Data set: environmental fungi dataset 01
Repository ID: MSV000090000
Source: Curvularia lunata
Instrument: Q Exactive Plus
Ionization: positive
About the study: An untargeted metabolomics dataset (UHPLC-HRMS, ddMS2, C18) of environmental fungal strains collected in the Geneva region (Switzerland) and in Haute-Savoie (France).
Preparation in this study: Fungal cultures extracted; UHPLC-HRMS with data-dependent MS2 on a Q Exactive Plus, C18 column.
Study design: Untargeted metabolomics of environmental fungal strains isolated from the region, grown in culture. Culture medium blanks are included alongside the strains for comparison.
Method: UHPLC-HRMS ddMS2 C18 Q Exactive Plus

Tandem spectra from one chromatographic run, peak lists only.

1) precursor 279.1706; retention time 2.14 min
strong (>30%): 86.097 120.081 149.023
medium (5-30%): 166.086 279.170

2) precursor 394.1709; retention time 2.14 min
strong (>30%): 72.081 100.076 111.044 358.150
medium (5-30%): 55.055 69.034 83.050 93.034 128.071 153.055 189.075 231.086 376.160
weak (<5%): 81.034 129.055 249.096 316.138

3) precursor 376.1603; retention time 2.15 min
strong (>30%): 100.076 111.044 128.071
medium (5-30%): 55.055 72.081 81.034 83.050 153.055 231.086 316.139 358.150

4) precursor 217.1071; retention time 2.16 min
strong (>30%): 83.050 111.044 155.070 173.081 217.107
medium (5-30%): 55.055 89.060 101.060 113.060 129.055 199.096
weak (<5%): 127.075

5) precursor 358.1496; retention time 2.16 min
strong (>30%): 100.076 111.044 153.055
medium (5-30%): 55.055 65.039 72.081 83.050 86.097 93.034 116.071 128.071 358.149
weak (<5%): 146.081

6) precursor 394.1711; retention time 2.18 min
strong (>30%): 72.081 100.076 111.044 358.150
medium (5-30%): 55.055 69.034 83.050 86.097 128.071 153.055 189.075 231.086 249.096 316.140 376.160
weak (<5%): 81.034 93.034 129.055

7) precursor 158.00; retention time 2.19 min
strong (>30%): 97.008 125.003
medium (5-30%): 78.998 106.992
weak (<5%): 139.018

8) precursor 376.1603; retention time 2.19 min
strong (>30%): 100.076 111.044
medium (5-30%): 55.055 72.081 81.034 83.050 93.034 128.071 153.055 231.086 316.139 358.150

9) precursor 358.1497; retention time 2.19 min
strong (>30%): 100.076 111.044 153.055 358.149
medium (5-30%): 55.055 65.039 72.081 83.050 93.034 128.071 146.081

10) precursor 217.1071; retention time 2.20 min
strong (>30%): 83.050 111.044 155.070 173.081 217.107
medium (5-30%): 55.055 89.060 101.060 113.060 127.075 129.055 199.097

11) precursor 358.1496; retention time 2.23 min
strong (>30%): 100.076 111.044 153.055
medium (5-30%): 55.055 65.039 72.081 83.050 93.034 128.071 146.081 358.149
weak (<5%): 67.055

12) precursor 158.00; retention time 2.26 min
strong (>30%): 97.008 125.003
medium (5-30%): 78.998 106.992
weak (<5%): 139.018

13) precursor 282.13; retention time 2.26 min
strong (>30%): 237.076
medium (5-30%): 69.034 135.081 219.065
weak (<5%): 163.075 191.069

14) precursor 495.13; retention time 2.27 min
strong (>30%): 72.082 259.058
medium (5-30%): 55.055 73.085 100.076
weak (<5%): 111.044 495.125

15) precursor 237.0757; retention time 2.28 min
strong (>30%): 193.050 219.065 237.076
medium (5-30%): 69.034 91.055 119.049 135.080 147.044 163.075 191.070
weak (<5%): 81.034 93.034 153.055 175.039

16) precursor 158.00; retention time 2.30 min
strong (>30%): 97.008 125.003
medium (5-30%): 78.998 106.992
weak (<5%): 139.018

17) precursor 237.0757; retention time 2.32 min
strong (>30%): 193.050 219.065 237.076
medium (5-30%): 69.034 91.055 119.049 135.080 147.044 163.075 191.070
weak (<5%): 81.034 93.034 175.039

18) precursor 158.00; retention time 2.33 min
strong (>30%): 97.008 125.003
medium (5-30%): 78.998 106.992
weak (<5%): 139.018

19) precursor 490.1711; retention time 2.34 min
strong (>30%): 237.076
medium (5-30%): 69.034 135.080 147.044 163.075 191.070 193.050 219.065

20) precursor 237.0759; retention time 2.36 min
strong (>30%): 193.050 219.065 237.076
medium (5-30%): 69.034 91.055 119.049 135.081 147.044 163.075 191.070

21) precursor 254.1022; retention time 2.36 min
strong (>30%): 237.076
medium (5-30%): 193.050 219.066

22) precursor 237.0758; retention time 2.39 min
strong (>30%): 193.050 219.065 237.076
medium (5-30%): 69.034 91.055 135.081 147.044 163.076 191.070
weak (<5%): 119.049

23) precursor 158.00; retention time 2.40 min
strong (>30%): 97.008 125.003
medium (5-30%): 78.998 106.992
weak (<5%): 139.018

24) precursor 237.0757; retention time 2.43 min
strong (>30%): 193.050 219.065 237.076
medium (5-30%): 69.034 135.080 147.044 163.075 191.070
weak (<5%): 91.055 119.049

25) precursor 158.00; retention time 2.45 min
strong (>30%): 97.008 125.003
medium (5-30%): 78.998 106.992
weak (<5%): 139.018

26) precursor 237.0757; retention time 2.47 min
strong (>30%): 193.050 219.065 237.076
medium (5-30%): 69.034 91.055 119.049 135.081 147.044 163.075 191.070

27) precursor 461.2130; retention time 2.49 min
strong (>30%): 72.082 100.076 111.044 443.202
medium (5-30%): 55.055 81.034 83.050 128.071 153.055 316.140 461.212
weak (<5%): 334.151 433.219

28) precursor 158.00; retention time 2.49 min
strong (>30%): 97.008 125.003
medium (5-30%): 78.998 106.992
weak (<5%): 139.018

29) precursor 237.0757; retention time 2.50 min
strong (>30%): 193.050 219.065 237.076
medium (5-30%): 69.034 91.055 119.049 135.080 147.044 163.075 191.070
weak (<5%): 111.044

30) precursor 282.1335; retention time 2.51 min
strong (>30%): 237.076
medium (5-30%): 135.080 193.050 219.066
weak (<5%): 163.076

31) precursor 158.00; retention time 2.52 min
strong (>30%): 97.008 125.003
medium (5-30%): 78.998 106.992
weak (<5%): 139.018

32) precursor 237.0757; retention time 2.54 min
strong (>30%): 193.050 219.065 237.076
medium (5-30%): 69.034 91.055 135.080 147.044 163.075 191.070
weak (<5%): 119.050 153.055 213.923

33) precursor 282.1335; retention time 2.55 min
strong (>30%): 237.076
medium (5-30%): 193.050 219.065 267.999
weak (<5%): 147.044 163.075

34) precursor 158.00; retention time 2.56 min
strong (>30%): 97.008 125.003
medium (5-30%): 78.998 106.992
weak (<5%): 139.018

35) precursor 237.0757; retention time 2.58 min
strong (>30%): 193.049 219.065 237.076
medium (5-30%): 69.034 91.055 119.049 135.080 147.044 153.054 163.075 191.070 213.923
weak (<5%): 107.086 111.044 197.044

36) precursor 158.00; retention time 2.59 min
strong (>30%): 97.008 125.003
medium (5-30%): 78.998 106.992
weak (<5%): 139.018

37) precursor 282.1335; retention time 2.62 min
strong (>30%): 237.076
medium (5-30%): 69.034 153.055 193.050 219.065 268.000

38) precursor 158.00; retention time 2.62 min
strong (>30%): 97.008 125.003
medium (5-30%): 78.998 106.992
weak (<5%): 139.018

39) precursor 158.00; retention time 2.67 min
strong (>30%): 97.008 125.003
medium (5-30%): 78.998 106.992
weak (<5%): 139.018

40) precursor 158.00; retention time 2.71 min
strong (>30%): 97.008 125.003
medium (5-30%): 78.998 106.992
weak (<5%): 139.018

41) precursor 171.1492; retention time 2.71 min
strong (>30%): 72.045 89.072 171.149
medium (5-30%): 55.055 83.086 148.018
weak (<5%): 69.071 93.070 97.008 111.081 126.956 144.966 147.965 153.127

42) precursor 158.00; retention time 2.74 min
strong (>30%): 97.008 125.003
medium (5-30%): 78.998 106.992
weak (<5%): 139.018

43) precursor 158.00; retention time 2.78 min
strong (>30%): 97.008 125.003
medium (5-30%): 78.998 106.992 139.018

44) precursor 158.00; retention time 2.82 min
strong (>30%): 97.008 125.003
medium (5-30%): 78.998 106.992
weak (<5%): 139.018

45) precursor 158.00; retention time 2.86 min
strong (>30%): 97.008 125.003
medium (5-30%): 78.998 106.992
weak (<5%): 139.018

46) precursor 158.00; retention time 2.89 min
strong (>30%): 97.008 125.003
medium (5-30%): 78.998 106.992
weak (<5%): 139.018

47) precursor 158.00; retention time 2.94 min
strong (>30%): 97.008 125.003
medium (5-30%): 78.998 106.992
weak (<5%): 139.018

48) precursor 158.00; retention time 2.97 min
strong (>30%): 97.008 125.003
medium (5-30%): 78.998 106.992
weak (<5%): 139.018

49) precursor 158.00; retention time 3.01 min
strong (>30%): 97.008 125.003
medium (5-30%): 78.998 106.992 139.018

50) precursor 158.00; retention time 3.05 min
strong (>30%): 97.008 125.003
medium (5-30%): 78.998 106.992
weak (<5%): 139.018

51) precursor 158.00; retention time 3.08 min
strong (>30%): 97.008 125.003
medium (5-30%): 78.998 106.992
weak (<5%): 139.018

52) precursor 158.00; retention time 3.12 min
strong (>30%): 97.008 125.003
medium (5-30%): 78.998 106.992
weak (<5%): 139.018

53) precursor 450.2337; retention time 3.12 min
strong (>30%): 155.070 433.207 450.234
medium (5-30%): 55.055 83.050 111.044 113.060 127.076 173.081 217.107 389.181
weak (<5%): 101.060 129.055

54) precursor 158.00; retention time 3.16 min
strong (>30%): 97.008 106.992 125.003
medium (5-30%): 78.998 139.018

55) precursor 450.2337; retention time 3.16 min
strong (>30%): 155.070 433.207 450.232
medium (5-30%): 55.055 83.050 111.044 113.060 173.081 217.108 389.180
weak (<5%): 101.060 127.075

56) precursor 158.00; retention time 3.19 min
strong (>30%): 97.008 125.003
medium (5-30%): 78.998 106.992
weak (<5%): 139.018

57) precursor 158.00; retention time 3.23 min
strong (>30%): 97.008 125.003
medium (5-30%): 78.998 106.992
weak (<5%): 139.018

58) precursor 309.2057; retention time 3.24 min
strong (>30%): 66.012 71.050 79.055 81.070 93.070 95.086 109.065 135.117 137.060 273.185 291.195 309.205
medium (5-30%): 67.055 85.065 95.050 107.050 107.086 121.101 147.080 153.127 165.090 255.173

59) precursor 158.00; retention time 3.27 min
strong (>30%): 97.008 125.003
medium (5-30%): 78.998 102.092 106.992
weak (<5%): 139.018

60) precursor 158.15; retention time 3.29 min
strong (>30%): 97.008 125.003 158.154
medium (5-30%): 57.071 78.998 102.092 106.992
weak (<5%): 139.018
